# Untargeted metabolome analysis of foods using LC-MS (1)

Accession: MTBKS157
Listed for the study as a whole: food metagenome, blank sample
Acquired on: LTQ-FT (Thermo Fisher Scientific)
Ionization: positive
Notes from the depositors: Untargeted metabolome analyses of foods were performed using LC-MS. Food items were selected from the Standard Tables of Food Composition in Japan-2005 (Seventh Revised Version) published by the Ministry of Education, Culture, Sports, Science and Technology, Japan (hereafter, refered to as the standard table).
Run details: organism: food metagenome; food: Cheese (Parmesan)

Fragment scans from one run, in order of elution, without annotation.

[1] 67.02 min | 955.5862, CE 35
887.066: 1.00
936.125: 0.74
942.675: 0.67
938.459: 0.66
933.044: 0.58
797.098: 0.57
761.651: 0.55
847.194: 0.48
729.590: 0.48
760.887: 0.46
815.484: 0.40
806.148: 0.37
800.602: 0.36
674.550: 0.35
574.977: 0.33
695.369: 0.32
733.671: 0.30
906.927: 0.28
777.249: 0.28
767.404: 0.27
413.355: 0.26
907.986: 0.25
927.125: 0.23
568.604: 0.22
875.409: 0.21
924.227: 0.21
825.555: 0.21
499.489: 0.20
919.034: 0.20
817.119: 0.18
746.860: 0.17
489.463: 0.17
914.761: 0.16
826.168: 0.16
731.561: 0.16
903.087: 0.15

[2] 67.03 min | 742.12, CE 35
732.612: 1.00
727.403: 0.25
719.617: 0.22
692.496: 0.22
714.229: 0.22
726.691: 0.20
667.647: 0.16
730.313: 0.15
731.093: 0.15
721.709: 0.14
729.414: 0.14
717.468: 0.13
712.950: 0.12
405.870: 0.11
671.501: 0.11
700.842: 0.09
550.440: 0.09
722.701: 0.09
612.190: 0.08
630.177: 0.08
677.742: 0.08
706.131: 0.08
477.997: 0.07
647.928: 0.06
651.747: 0.06
581.606: 0.06
715.545: 0.05
583.684: 0.05
657.188: 0.05
657.809: 0.05
462.411: 0.04
643.567: 0.04
616.824: 0.04
466.544: 0.04
693.100: 0.04
688.306: 0.04

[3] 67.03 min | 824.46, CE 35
810.366: 1.00
811.697: 0.74
813.862: 0.65
773.119: 0.56
812.380: 0.44
713.563: 0.33
804.104: 0.32
801.276: 0.30
797.856: 0.29
810.988: 0.26
802.330: 0.22
759.995: 0.21
405.843: 0.20
739.143: 0.20
667.643: 0.16
778.747: 0.15
710.228: 0.14
734.697: 0.14
753.707: 0.13
769.239: 0.12
654.680: 0.12
675.958: 0.12
777.735: 0.12
807.149: 0.11
770.744: 0.11
795.734: 0.11
805.220: 0.10
763.865: 0.10
772.116: 0.10
643.850: 0.10
779.950: 0.09
756.135: 0.09
692.324: 0.09
649.564: 0.09
790.046: 0.08
806.295: 0.08

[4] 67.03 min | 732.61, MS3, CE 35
642.591: 1.00
708.283: 0.81
536.504: 0.33
636.074: 0.20
466.015: 0.18
605.256: 0.12
336.758: 0.06
667.793: 0.05

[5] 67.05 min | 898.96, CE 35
810.457: 1.00
864.615: 0.49
863.532: 0.45
835.379: 0.40
880.920: 0.35
811.465: 0.24
805.194: 0.21
789.147: 0.20
862.644: 0.20
830.681: 0.19
812.756: 0.19
859.795: 0.19
820.951: 0.18
845.535: 0.17
836.734: 0.16
883.752: 0.16
879.555: 0.15
881.783: 0.15
848.481: 0.14
782.576: 0.13
853.085: 0.13
854.487: 0.13
865.305: 0.13
843.235: 0.13
882.683: 0.12
762.589: 0.11
875.851: 0.11
770.179: 0.11
874.793: 0.11
868.056: 0.11
878.589: 0.11
737.359: 0.11
797.006: 0.11
768.450: 0.10
846.452: 0.10
623.476: 0.10

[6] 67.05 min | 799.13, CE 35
784.952: 1.00
774.393: 0.75
768.673: 0.54
775.495: 0.52
779.070: 0.49
741.599: 0.48
742.484: 0.47
786.003: 0.46
778.054: 0.45
725.294: 0.39
663.381: 0.37
760.262: 0.32
781.401: 0.30
688.124: 0.30
783.435: 0.29
550.574: 0.28
406.122: 0.28
765.064: 0.25
714.494: 0.21
756.294: 0.20
713.586: 0.20
720.846: 0.18
667.719: 0.17
692.560: 0.16
736.151: 0.16
596.745: 0.15
784.287: 0.15
779.812: 0.15
729.782: 0.15
682.248: 0.14
397.470: 0.13
454.315: 0.13
787.844: 0.13
754.377: 0.13
567.473: 0.13
745.630: 0.12

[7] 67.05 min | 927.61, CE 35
880.334: 1.00
810.558: 0.67
908.235: 0.55
908.855: 0.43
839.705: 0.41
847.948: 0.40
891.835: 0.34
890.675: 0.31
892.828: 0.30
818.601: 0.29
823.643: 0.27
860.326: 0.26
881.152: 0.26
811.650: 0.26
883.263: 0.25
882.006: 0.24
902.824: 0.23
804.957: 0.22
643.659: 0.21
914.077: 0.21
790.416: 0.21
728.652: 0.20
851.771: 0.20
596.790: 0.19
816.399: 0.18
576.395: 0.17
405.998: 0.17
770.820: 0.17
780.770: 0.16
692.547: 0.16
909.804: 0.15
780.067: 0.15
825.629: 0.15
912.113: 0.15
777.147: 0.14
869.741: 0.14

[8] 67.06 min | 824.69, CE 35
810.598: 1.00
811.781: 0.98
805.490: 0.69
799.523: 0.58
792.004: 0.57
794.796: 0.51
793.333: 0.43
778.150: 0.26
812.564: 0.25
795.586: 0.23
807.639: 0.23
814.684: 0.22
778.758: 0.21
806.417: 0.20
808.433: 0.19
813.537: 0.17
800.985: 0.16
779.795: 0.16
648.491: 0.16
699.736: 0.14
761.003: 0.13
797.316: 0.13
790.141: 0.12
755.918: 0.12
767.123: 0.11
713.631: 0.10
405.770: 0.10
739.207: 0.10
788.774: 0.10
659.376: 0.09
809.587: 0.09
725.080: 0.09
788.035: 0.08
775.396: 0.08
550.424: 0.08
769.957: 0.08

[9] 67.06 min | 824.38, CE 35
810.532: 1.00
811.694: 0.90
809.064: 0.87
812.498: 0.62
793.124: 0.60
784.238: 0.58
799.242: 0.47
801.964: 0.41
800.904: 0.41
800.121: 0.39
778.416: 0.33
406.052: 0.31
807.955: 0.30
814.498: 0.29
735.161: 0.27
739.021: 0.25
775.050: 0.23
771.676: 0.23
769.781: 0.21
643.579: 0.19
770.765: 0.18
711.946: 0.17
669.936: 0.17
682.510: 0.17
805.483: 0.16
764.128: 0.15
776.740: 0.14
713.457: 0.14
692.791: 0.13
588.006: 0.12
550.656: 0.12
525.893: 0.12
431.427: 0.11
761.343: 0.11
730.193: 0.11
755.811: 0.10

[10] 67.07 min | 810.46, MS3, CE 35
516.419: 1.00
793.757: 0.59
651.480: 0.53
255.284: 0.45
662.307: 0.42
697.632: 0.38
637.571: 0.35
748.234: 0.30
610.983: 0.18
374.301: 0.16
792.460: 0.16
402.244: 0.13
550.443: 0.13
639.373: 0.12
451.455: 0.10
482.144: 0.10
634.704: 0.09
499.625: 0.09
304.146: 0.08
721.758: 0.07
679.293: 0.07
717.538: 0.06
261.201: 0.06
617.567: 0.05

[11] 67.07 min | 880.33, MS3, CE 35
753.964: 1.00
768.480: 0.61
777.186: 0.43
717.430: 0.23
372.562: 0.16
714.149: 0.16

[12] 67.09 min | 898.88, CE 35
810.607: 1.00
882.847: 0.80
881.448: 0.55
835.247: 0.55
811.660: 0.53
864.939: 0.49
862.416: 0.47
874.335: 0.46
884.595: 0.42
860.283: 0.33
871.751: 0.32
880.659: 0.28
793.794: 0.28
878.287: 0.27
859.578: 0.26
858.768: 0.26
861.390: 0.25
803.601: 0.25
875.054: 0.24
887.580: 0.23
739.810: 0.22
788.407: 0.22
824.343: 0.22
885.399: 0.22
863.143: 0.21
792.759: 0.21
405.953: 0.21
857.945: 0.21
839.762: 0.21
768.872: 0.19
866.945: 0.19
738.954: 0.18
701.521: 0.18
752.655: 0.17
806.944: 0.16
848.488: 0.16
